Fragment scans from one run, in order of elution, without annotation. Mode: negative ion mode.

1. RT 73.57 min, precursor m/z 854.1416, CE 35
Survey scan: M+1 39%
tall:
558.1072,603.0887,809.1324
medium:
559.1835
short:
810.1008

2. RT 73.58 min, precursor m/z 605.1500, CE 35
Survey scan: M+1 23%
tall:
269.1133,473.1949,545.1776,563.2494
short:
311.1489,443.1750,455.1831,561.1893

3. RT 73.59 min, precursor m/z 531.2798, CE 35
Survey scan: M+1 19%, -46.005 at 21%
tall:
249.2164,485.0518
medium:
253.0819
short:
235.1047,487.1631,497.5032,513.1945

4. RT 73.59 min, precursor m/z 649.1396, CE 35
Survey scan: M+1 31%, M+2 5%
tall:
605.2162
medium:
559.2686
short:
396.9923,397.8206,558.2261,588.1078,603.9819,616.7549,631.2073

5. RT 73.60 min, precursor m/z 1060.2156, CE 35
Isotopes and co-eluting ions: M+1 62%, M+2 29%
tall:
809.1223
short:
807.3619

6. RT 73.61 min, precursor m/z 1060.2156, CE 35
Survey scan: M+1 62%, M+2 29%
tall:
809.1541,810.1538

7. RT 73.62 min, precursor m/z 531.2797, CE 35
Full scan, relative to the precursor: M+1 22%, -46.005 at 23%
tall:
249.2700,485.0571
medium:
253.0323
short:
235.1364,281.0209,331.1741,381.0853,446.9793,485.6966,486.9330,513.3240

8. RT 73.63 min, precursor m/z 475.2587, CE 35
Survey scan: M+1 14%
tall:
277.2566
short:
215.1220

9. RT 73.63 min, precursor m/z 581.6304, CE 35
tall:
281.0561,319.0814,331.1889,380.9568,535.1776
medium:
168.8463,268.8642,329.0397,332.1011,381.7441,431.1760,447.5456,487.5159,517.4836,535.9048,537.0456,545.2177,559.0612,563.3551,565.5408
short:
255.1217,431.8428,497.3782,505.8777,509.0473,510.3213,519.1512,537.7498

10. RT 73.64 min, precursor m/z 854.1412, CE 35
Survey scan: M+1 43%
tall:
558.1608,559.1377,603.0302,809.1097
short:
810.0085

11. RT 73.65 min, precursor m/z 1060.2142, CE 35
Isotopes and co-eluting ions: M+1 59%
tall:
809.1116,810.1749

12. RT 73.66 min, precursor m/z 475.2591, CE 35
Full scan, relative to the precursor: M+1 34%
tall:
277.1831
short:
215.0951,278.1625

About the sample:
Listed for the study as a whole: Petroselinum crispum, blank sample
Acquired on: LTQ-FT (Thermo Fisher Scientific)
Run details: cultivar: Paramount; organism: Petroselinum crispum; treatment: greenhouse grown, 15N labeled; tissue: shoot
Title: LC-MS analysis of parsley
Repository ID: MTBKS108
